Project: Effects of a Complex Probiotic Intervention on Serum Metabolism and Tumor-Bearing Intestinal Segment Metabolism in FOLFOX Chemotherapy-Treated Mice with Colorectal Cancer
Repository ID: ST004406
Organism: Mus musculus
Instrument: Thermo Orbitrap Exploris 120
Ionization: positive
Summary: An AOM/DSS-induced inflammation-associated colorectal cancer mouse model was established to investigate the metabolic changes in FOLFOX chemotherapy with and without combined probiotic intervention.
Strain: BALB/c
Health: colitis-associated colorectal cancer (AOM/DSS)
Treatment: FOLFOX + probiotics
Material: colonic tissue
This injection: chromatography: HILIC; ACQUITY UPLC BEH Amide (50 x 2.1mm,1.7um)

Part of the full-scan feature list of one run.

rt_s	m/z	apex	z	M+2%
109	979.604	1.5e6	1	-
109	900.557	1.3e6	1	-
109	561.356	7.5e5	-	-
109	598.386	4.9e5	-	-
109	890.573	4.5e5	-	-
109	794.370	3.1e5	-	-
109	468.278	2.8e5	-	-
109	983.644	2.8e5	-	-
109	886.550	2.8e5	-	-
109	733.556	2.6e5	-	-
109	540.248	2.6e5	-	-
109	362.174	2.4e5	-	-
110	538.280	2.2e6	1	-
110	478.329	2.0e6	1	-
110	498.288	2.0e6	1	-
110	554.254	1.8e6	1	-
110	594.484	1.7e6	1	-
110	703.542	1.1e6	-	-
110	566.418	8.9e5	-	-
110	599.503	7.3e5	-	-
110	901.609	6.8e5	-	-
110	484.279	5.0e5	-	-
110	100.039	2.9e5	-	-
110	816.697	2.1e5	-	-
110	576.402	2.4e6	1	-
110	104.107	1.9e6	-	-
110	574.385	1.8e6	1	-
110	953.589	1.4e6	1	-
110	745.586	1.2e6	-	-
110	747.602	9.3e5	1	-
110	498.414	9.3e5	-	-
110	858.525	8.7e5	-	-
110	859.531	8.1e5	1	-
110	450.298	5.4e5	-	-
110	92.950	5.4e5	-	-
110	276.199	5.0e5	-	-
110	975.570	4.9e5	-	-
110	881.514	4.9e5	1	-
110	90.055	4.8e5	-	-
110	285.098	4.1e5	-	-
